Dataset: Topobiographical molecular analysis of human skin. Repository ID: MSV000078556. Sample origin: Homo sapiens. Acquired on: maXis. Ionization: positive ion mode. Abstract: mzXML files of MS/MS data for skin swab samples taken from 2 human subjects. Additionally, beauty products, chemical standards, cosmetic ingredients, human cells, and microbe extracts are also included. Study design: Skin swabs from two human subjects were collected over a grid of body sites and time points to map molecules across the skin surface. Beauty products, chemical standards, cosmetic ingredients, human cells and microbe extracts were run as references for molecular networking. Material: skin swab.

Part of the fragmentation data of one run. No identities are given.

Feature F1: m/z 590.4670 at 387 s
121.064 28
133.085 51
175.122 11
177.112 19
187.100 11
193.128 12
221.135 17
254.150 13
265.171 14
293.226 12
337.098 11
419.254 11
447.257 39
448.263 15
495.257 11
572.343 11
573.397 100
574.401 56

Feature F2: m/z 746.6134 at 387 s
133.085 23
143.085 18
202.162 19
221.130 20
229.117 18
345.165 18
397.236 29
401.066 19
403.255 19
429.222 20
434.312 21
492.712 22
518.127 18
584.061 20
727.505 25
728.517 24
729.541 40
744.540 100

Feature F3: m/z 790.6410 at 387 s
188.105 30
201.154 30
221.089 30
271.270 34
305.122 31
318.182 36
397.082 40
581.599 31
591.360 33
611.610 39
669.662 34
686.302 31
747.370 33
749.884 37
772.556 47
773.564 100
774.577 47
788.560 90

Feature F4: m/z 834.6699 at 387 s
245.934 42
281.010 42
353.190 42
388.209 44
414.237 46
451.861 50
491.503 46
510.241 42
550.488 60
594.952 64
637.116 56
684.199 52
696.287 56
703.810 42
735.276 46
757.871 42
817.613 90
832.599 100

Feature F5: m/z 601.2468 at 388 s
105.036 22
133.086 23
163.076 23
183.231 12
210.115 13
219.125 12
221.129 20
261.112 13
275.151 13
365.136 100
366.145 30
503.307 13
529.325 16
585.903 13
593.914 21
594.406 30
596.390 21
597.903 13

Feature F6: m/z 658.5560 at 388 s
133.086 61
135.103 36
177.114 58
221.137 48
249.144 36
265.161 36
321.268 41
342.168 38
365.137 100
366.142 52
397.224 65
440.880 42
474.405 36
639.470 80
640.465 48
641.479 100
642.487 70
656.494 91

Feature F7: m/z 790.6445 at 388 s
110.068 25
313.169 24
429.712 32
445.249 38
465.303 26
543.272 23
543.786 27
544.283 24
553.637 23
556.973 25
660.111 24
670.604 31
717.357 25
764.316 25
771.539 23
773.569 30
774.568 46
788.568 100

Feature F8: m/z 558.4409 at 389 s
102.069 47
133.083 44
183.203 22
221.142 37
261.111 39
313.222 23
320.228 22
337.108 25
364.768 23
419.234 36
496.178 26
546.368 23
549.892 75
550.386 100
550.905 25
552.864 32
556.354 70
556.844 37

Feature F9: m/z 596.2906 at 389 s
105.034 47
106.036 7
133.085 8
149.059 45
150.063 7
163.024 7
163.074 100
164.078 23
193.084 28
194.087 15
210.115 8
221.117 32
222.114 10
341.102 35
369.138 11
399.143 7
400.141 6
415.252 6

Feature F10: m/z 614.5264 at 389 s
95.068 15
133.082 53
177.111 45
193.126 17
295.160 17
309.196 30
317.696 17
337.124 18
353.228 17
364.733 23
415.249 19
498.990 17
577.597 16
582.858 19
597.446 100
598.453 22
612.397 16
612.462 54

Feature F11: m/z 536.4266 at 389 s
133.085 30
134.093 18
135.087 23
177.114 39
267.937 18
280.111 30
298.744 19
333.192 24
436.780 18
439.249 45
527.877 100
528.380 55
529.380 21
530.358 50
531.329 19
534.335 77
534.424 19
534.835 43

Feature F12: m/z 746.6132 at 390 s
133.087 24
149.061 30
169.101 26
271.262 27
280.897 27
353.243 31
361.059 24
520.270 23
545.703 23
551.137 27
558.363 23
581.935 26
665.429 24
692.405 26
729.530 100
730.548 24
740.775 24
744.540 64

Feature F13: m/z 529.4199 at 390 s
121.108 28
133.083 91
267.172 30
315.288 35
383.160 26
436.775 54
437.283 39
439.252 39
494.803 38
510.394 39
520.866 83
521.365 88
523.343 39
526.433 91
527.323 41
527.434 97
527.798 28
527.879 100

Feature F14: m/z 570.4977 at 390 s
119.956 16
121.067 16
133.085 55
145.013 19
146.093 18
188.105 16
232.133 18
243.145 25
371.228 26
372.225 23
482.307 16
533.349 16
538.833 18
551.415 37
552.416 37
553.428 100
554.432 53
568.444 59

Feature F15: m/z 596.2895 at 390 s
105.034 61
106.037 9
133.087 9
149.060 84
150.063 15
163.076 100
193.085 42
194.088 11
221.116 38
222.140 7
341.102 47
342.102 17
369.134 25
370.139 8
399.149 9
400.151 7
413.151 9
580.219 7

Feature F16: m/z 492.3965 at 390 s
102.067 13
133.085 20
177.116 23
265.168 13
271.267 10
289.158 10
393.250 20
395.224 21
483.850 100
484.353 46
484.852 18
486.331 41
486.832 43
487.333 13
489.997 11
490.309 40
490.812 38
490.861 13

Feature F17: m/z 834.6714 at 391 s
111.118 52
115.076 50
117.098 63
131.069 44
164.074 44
179.085 52
181.103 73
333.199 48
346.696 48
382.978 48
441.298 52
586.784 48
607.291 50
678.599 52
743.516 46
817.583 100
818.597 58
820.594 46

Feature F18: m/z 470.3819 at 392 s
102.069 17
133.085 25
177.112 14
195.126 19
221.137 13
320.755 16
362.221 15
370.735 15
373.217 13
373.709 22
451.368 14
461.835 100
462.335 72
462.837 19
464.314 61
464.818 27
468.297 22
468.795 16

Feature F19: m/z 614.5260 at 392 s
118.101 26
133.086 44
161.118 21
166.092 20
177.114 75
265.160 21
271.257 42
327.197 21
398.228 21
415.251 51
497.312 21
516.310 33
586.149 22
596.441 26
597.455 100
598.458 35
611.871 21
612.466 73

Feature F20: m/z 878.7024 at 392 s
105.031 26
129.071 30
133.084 70
177.108 28
221.138 28
370.202 29
441.264 26
567.274 26
603.206 26
636.389 27
651.957 34
689.979 28
788.695 33
809.677 35
861.509 28
861.604 100
862.630 56
863.638 36

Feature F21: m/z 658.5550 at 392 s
133.084 23
161.118 19
177.109 34
199.070 15
221.138 35
243.155 16
257.129 19
271.155 18
287.193 16
309.196 18
527.305 15
536.324 16
621.407 16
623.290 16
639.467 22
641.484 100
642.483 36
656.496 33

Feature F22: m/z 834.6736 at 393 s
133.087 24
161.116 16
171.119 16
179.000 17
221.136 21
265.160 17
272.201 16
309.190 24
397.129 16
573.276 18
603.880 18
627.273 16
656.249 21
699.412 18
817.587 100
818.592 35
819.593 35
832.599 22

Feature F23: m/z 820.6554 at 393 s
177.112 38
203.082 24
221.130 30
222.137 41
223.154 22
265.162 38
301.276 24
343.041 23
397.245 52
398.240 21
539.418 22
583.466 23
652.292 23
778.276 23
803.571 100
804.580 50
817.570 50
818.578 52

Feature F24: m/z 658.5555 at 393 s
133.085 25
134.088 9
177.109 12
221.138 11
265.169 13
295.686 10
315.286 9
320.769 8
345.176 8
365.135 12
459.279 21
626.874 15
638.382 8
641.483 100
641.581 9
642.480 32
643.486 11
656.483 28

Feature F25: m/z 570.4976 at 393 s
133.085 37
175.095 34
177.111 28
221.135 37
225.149 23
265.165 23
287.209 16
309.188 32
337.106 24
371.222 35
372.227 44
403.343 22
480.799 17
538.336 19
551.423 20
553.429 100
554.436 46
568.428 29

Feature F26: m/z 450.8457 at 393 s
131.075 15
133.085 22
221.136 21
252.173 14
276.159 14
343.158 14
351.201 36
362.216 21
431.308 25
439.821 100
440.327 87
440.817 21
441.325 34
442.300 98
442.801 59
443.304 21
448.330 36
448.837 32

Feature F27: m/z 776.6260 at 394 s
128.061 18
133.085 38
177.110 42
221.137 54
257.249 36
265.165 23
301.271 18
309.186 30
310.193 24
315.290 32
397.246 20
591.351 28
649.275 19
759.549 100
760.552 43
773.560 88
774.556 23
774.610 37

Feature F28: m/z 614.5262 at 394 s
133.084 30
177.109 30
199.126 10
207.058 10
221.138 16
232.124 12
271.261 12
315.285 16
337.108 10
365.129 16
403.339 10
415.256 28
582.366 11
582.861 11
597.457 100
598.460 35
599.465 15
612.456 17

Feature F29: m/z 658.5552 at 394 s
127.153 12
133.086 16
177.113 18
180.127 11
188.105 15
221.140 13
249.150 11
251.147 13
277.084 11
353.211 12
433.327 11
438.075 12
459.280 23
638.076 12
641.483 100
642.481 32
645.495 12
656.495 11

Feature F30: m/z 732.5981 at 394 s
117.090 25
131.069 36
133.084 44
223.158 21
265.169 31
271.264 36
301.278 18
309.189 29
315.290 31
353.218 23
441.281 24
530.323 19
671.519 20
715.522 100
716.526 46
717.538 22
729.533 95
730.526 40

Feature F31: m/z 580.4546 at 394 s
133.086 100
177.112 48
267.163 31
328.194 21
337.095 29
365.137 39
369.187 21
458.790 19
480.797 24
481.285 21
550.400 19
571.901 100
572.403 70
572.899 41
574.393 30
574.882 25
577.420 49
578.423 21

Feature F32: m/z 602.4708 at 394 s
102.068 14
133.086 50
177.111 28
261.112 38
279.210 14
315.291 23
333.190 22
365.135 100
366.155 45
389.072 15
419.223 23
593.620 14
593.915 26
594.432 41
594.935 14
596.388 27
600.463 25
600.861 20

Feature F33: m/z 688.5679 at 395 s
117.090 14
133.085 45
177.112 27
221.136 12
257.244 22
265.167 11
271.260 13
301.272 14
315.297 16
324.699 11
415.250 12
503.301 13
627.470 12
671.498 100
672.492 29
685.507 39
686.517 24
686.576 12

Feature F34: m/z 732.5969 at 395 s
133.086 51
177.112 74
271.262 32
271.286 34
309.196 28
315.290 36
322.270 28
353.217 27
397.249 38
459.288 34
461.284 26
466.294 27
547.319 30
617.575 26
715.513 70
716.523 30
729.536 100
730.535 65

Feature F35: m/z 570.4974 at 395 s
133.085 22
177.113 11
183.210 13
221.137 16
243.150 11
265.165 14
272.261 10
283.170 12
315.288 12
371.227 29
373.232 8
472.790 10
538.331 11
538.837 12
553.428 100
554.433 44
555.436 9
556.439 9

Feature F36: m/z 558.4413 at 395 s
120.049 18
127.147 16
133.088 96
144.078 16
163.076 18
177.112 24
194.934 16
271.262 17
333.193 19
419.226 17
458.777 32
461.271 25
549.886 100
550.390 95
550.889 33
552.373 65
552.865 48
553.379 17

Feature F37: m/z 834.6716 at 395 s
98.108 38
113.130 44
117.070 36
131.064 36
177.112 42
221.139 89
224.157 36
265.163 64
274.871 42
309.193 53
437.230 38
479.238 39
539.271 42
596.607 39
645.950 36
817.591 100
818.587 42
832.939 50

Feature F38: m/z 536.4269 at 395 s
102.068 16
113.135 16
117.090 13
133.085 38
221.137 11
261.115 12
306.147 12
337.103 14
436.778 25
437.272 12
439.250 11
527.878 100
528.377 96
528.878 21
529.377 16
530.351 41
530.853 25
533.405 16

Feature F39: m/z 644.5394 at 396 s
127.149 12
133.084 32
177.112 34
221.135 29
265.164 15
301.271 21
353.227 12
365.135 12
416.260 12
459.280 22
561.396 14
561.444 12
562.400 14
627.467 100
628.474 31
637.939 12
641.481 21
642.498 16

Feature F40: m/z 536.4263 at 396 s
133.086 24
177.110 18
178.113 7
221.137 9
333.179 10
417.237 12
436.770 14
437.282 17
439.251 16
527.876 100
528.378 85
528.885 32
529.889 7
530.351 35
530.850 24
531.348 10
533.356 10
533.395 10

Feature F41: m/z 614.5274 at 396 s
111.120 4
133.086 13
177.113 5
178.113 8
219.130 4
221.136 8
227.235 4
271.262 4
309.193 4
315.288 8
316.286 5
327.200 5
415.252 20
553.426 4
597.455 100
598.459 27
599.474 13
611.404 4

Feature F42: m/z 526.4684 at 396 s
133.085 20
135.099 8
177.112 15
183.208 8
199.127 11
210.115 9
221.141 29
243.149 12
265.166 8
271.265 15
315.290 24
316.291 8
327.202 39
428.262 10
494.310 18
494.816 18
509.404 100
510.407 30

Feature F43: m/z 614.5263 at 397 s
103.034 4
133.086 18
173.152 4
177.112 18
178.113 4
221.136 8
265.166 7
271.265 8
315.287 8
316.290 7
327.195 6
337.106 4
404.351 4
415.256 26
416.262 5
597.455 100
598.461 30
599.462 12

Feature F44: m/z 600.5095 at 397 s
133.085 40
141.169 13
177.115 17
214.228 9
221.137 18
265.168 14
301.274 13
309.194 22
365.136 23
366.142 12
415.258 38
502.806 10
549.905 12
583.441 100
584.443 42
585.447 18
593.909 11
597.456 15

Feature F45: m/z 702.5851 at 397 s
117.092 13
133.087 22
149.061 16
183.207 19
184.217 13
221.137 13
239.150 13
265.166 19
309.188 21
343.161 13
365.134 29
503.306 26
504.299 17
605.425 43
606.428 16
685.507 100
686.516 92
687.509 17

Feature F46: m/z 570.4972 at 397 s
113.129 5
127.153 5
133.086 22
141.162 4
177.110 17
221.139 9
265.162 9
271.264 9
272.266 4
283.176 8
309.187 6
315.290 10
371.225 32
372.234 6
538.324 5
553.431 100
554.438 59
555.440 8

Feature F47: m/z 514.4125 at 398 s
133.085 16
257.246 7
274.176 7
315.288 8
327.199 7
414.762 21
415.260 12
417.237 7
495.387 40
496.397 16
497.347 7
505.863 51
506.362 74
506.863 23
508.345 39
508.841 23
512.415 100
512.811 7

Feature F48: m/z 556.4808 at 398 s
133.086 19
134.091 9
177.111 22
183.211 8
213.217 7
221.137 18
257.248 27
265.165 8
301.274 15
315.288 10
371.230 22
372.229 9
459.283 8
539.415 100
540.419 37
549.893 10
553.435 11
554.431 9

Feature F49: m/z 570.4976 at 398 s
133.086 24
177.112 17
178.114 4
183.213 5
221.138 12
261.107 4
271.263 9
283.174 5
315.289 5
316.297 5
327.196 5
353.217 4
371.226 32
372.230 11
509.399 7
553.430 100
554.434 35
555.431 9

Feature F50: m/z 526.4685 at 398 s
117.090 3
133.085 13
177.111 12
177.161 3
183.214 8
221.137 9
227.237 4
239.152 9
265.159 7
271.263 6
309.187 7
315.288 9
327.199 49
421.352 4
425.225 4
509.404 100
510.407 25
511.414 6

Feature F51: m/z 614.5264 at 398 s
133.086 27
177.112 23
221.136 18
227.240 9
271.262 13
298.745 7
309.193 8
315.288 25
316.288 7
337.105 7
359.311 12
403.341 7
415.254 29
465.373 10
509.405 8
593.903 8
597.458 100
598.458 35

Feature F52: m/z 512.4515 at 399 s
133.087 42
177.112 11
199.127 10
221.133 18
223.146 9
243.153 10
257.248 26
301.273 18
327.201 37
345.293 11
406.246 18
406.746 14
414.760 11
495.389 100
496.391 19
497.397 10
506.358 14
506.868 10

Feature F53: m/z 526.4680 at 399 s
127.147 6
133.085 22
177.111 14
183.208 7
221.137 20
239.150 6
265.164 6
266.174 4
271.260 8
283.171 5
309.190 6
315.289 12
327.201 40
328.207 9
465.374 8
509.403 100
510.408 31
511.409 11

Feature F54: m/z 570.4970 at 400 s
133.086 21
177.111 15
221.138 8
227.241 5
261.112 4
265.163 7
271.266 9
283.177 5
309.189 4
315.287 10
327.198 9
337.115 5
371.229 30
372.231 8
480.800 4
553.430 100
554.433 31
555.432 8

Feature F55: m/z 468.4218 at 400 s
133.086 34
177.112 14
199.124 11
221.137 14
243.148 11
257.246 9
265.163 11
283.172 25
301.276 8
315.286 9
318.695 7
362.222 26
362.718 13
370.735 9
371.228 12
451.362 100
452.368 20
461.834 9

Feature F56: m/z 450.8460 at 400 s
133.084 27
177.111 20
221.135 17
243.154 11
340.209 20
348.718 17
351.200 30
351.700 14
352.207 11
362.224 21
439.823 54
440.324 43
440.823 21
442.301 100
442.803 58
443.307 22
448.336 20
448.840 16

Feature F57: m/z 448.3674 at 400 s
188.103 8
232.130 9
254.141 8
261.181 7
301.216 12
340.203 19
340.710 12
348.725 28
349.228 11
351.200 44
431.309 11
439.823 100
440.325 45
440.826 10
442.301 56
442.803 28
443.308 8
446.343 14

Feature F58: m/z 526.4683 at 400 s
133.086 22
155.097 5
177.112 16
178.117 4
183.212 7
199.125 4
221.138 10
239.147 5
265.166 8
271.263 6
309.190 4
315.288 11
327.202 29
328.205 7
465.378 4
509.405 100
510.408 28
511.412 7

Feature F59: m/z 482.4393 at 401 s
133.085 31
168.113 5
177.112 17
183.210 4
195.117 5
199.123 5
210.118 4
239.148 5
265.161 5
271.267 11
283.175 50
284.179 9
315.292 6
421.347 8
461.270 8
465.378 100
466.383 33
467.384 10

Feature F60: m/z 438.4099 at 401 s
111.072 7
127.148 6
131.069 6
133.088 27
141.159 11
155.103 8
177.115 38
183.215 9
195.121 9
199.127 11
221.137 19
227.206 8
239.149 88
240.156 7
246.968 7
406.261 11
421.352 100
422.356 37

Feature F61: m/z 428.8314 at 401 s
177.113 30
199.129 19
221.140 22
232.131 29
243.152 19
304.736 15
318.198 46
327.209 18
329.188 51
329.688 16
340.210 36
340.708 25
417.811 24
418.312 61
418.810 25
420.290 85
420.789 100
421.300 21

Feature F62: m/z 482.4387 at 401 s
127.147 4
133.086 27
141.112 4
177.112 24
183.212 4
221.137 14
243.151 4
265.162 4
271.261 9
283.176 59
284.177 13
285.184 3
315.289 7
316.293 4
384.231 3
465.379 100
466.382 30
467.381 9

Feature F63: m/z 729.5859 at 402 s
133.085 52
161.119 22
177.111 84
183.207 19
221.137 61
227.236 23
265.168 49
271.260 63
309.190 26
315.290 28
353.219 55
415.270 18
509.407 21
535.410 19
547.333 100
548.337 38
554.438 22
641.455 22

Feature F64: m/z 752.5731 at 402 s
133.084 18
163.115 18
193.969 18
228.238 17
273.266 18
315.288 16
359.326 16
359.982 18
365.131 17
441.283 18
555.262 16
575.390 16
731.538 26
733.552 18
748.565 100
749.576 62
749.946 18
750.579 29

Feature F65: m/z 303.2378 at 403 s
123.121 7
145.085 100
146.089 20
155.068 10
163.092 6
187.157 6
195.134 8
201.147 29
202.145 14
212.080 7
213.109 7
249.144 7
254.905 6
258.927 8
261.108 5
280.038 6
281.037 6
287.349 6

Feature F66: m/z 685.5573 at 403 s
117.090 23
133.085 82
134.088 33
175.096 39
177.112 66
183.212 39
221.136 87
222.138 26
265.164 48
266.170 28
271.265 100
283.171 30
315.292 42
459.283 24
503.303 61
597.461 47
641.490 24
682.435 24

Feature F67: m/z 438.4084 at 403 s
131.071 6
133.017 4
133.086 22
161.118 5
177.113 12
183.212 6
206.888 4
239.148 100
240.153 8
243.145 7
265.163 8
296.187 5
340.724 5
354.211 5
381.100 4
421.353 72
422.351 31
423.358 4

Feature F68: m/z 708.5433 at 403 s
133.086 16
154.969 10
155.098 10
177.112 19
214.120 10
219.121 9
365.137 100
366.138 40
367.146 16
440.784 10
469.350 9
505.348 10
521.867 9
533.684 10
687.533 12
704.540 51
705.545 31
706.538 10

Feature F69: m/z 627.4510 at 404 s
324.190 4
325.198 100
326.200 27
327.200 5
399.272 3
524.833 3
584.398 3
627.443 4

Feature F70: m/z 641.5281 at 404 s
133.085 33
177.110 33
183.208 10
221.139 10
265.167 10
266.163 8
271.260 19
283.187 9
309.192 14
315.287 25
316.299 8
325.197 100
326.202 24
337.105 63
338.107 35
415.251 15
459.282 29
460.279 11

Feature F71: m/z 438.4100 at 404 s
102.073 6
133.085 38
135.100 6
151.097 11
155.103 6
177.113 16
183.212 7
199.122 14
221.136 19
239.149 91
240.156 8
340.207 11
377.330 7
415.249 11
420.338 6
421.352 100
422.353 27
423.356 13

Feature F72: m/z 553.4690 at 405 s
133.086 66
134.088 8
141.163 9
177.112 62
183.210 27
221.140 21
227.238 13
265.165 17
271.264 21
283.179 9
309.189 8
315.286 22
316.290 8
327.202 7
337.108 12
371.227 100
372.228 18
509.399 10

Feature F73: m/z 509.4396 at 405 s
117.088 7
133.086 53
136.092 7
139.148 8
177.114 44
183.209 12
221.137 47
227.235 13
233.073 11
239.156 11
265.164 12
271.260 15
283.177 12
315.287 7
327.201 100
465.373 10
472.813 8
481.282 7

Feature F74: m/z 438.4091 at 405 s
113.132 4
133.086 23
151.097 5
155.100 5
177.113 12
183.215 5
195.122 4
199.130 6
221.135 7
239.149 100
240.150 19
265.163 5
271.263 9
315.286 4
340.207 6
421.351 69
422.353 20
423.358 8
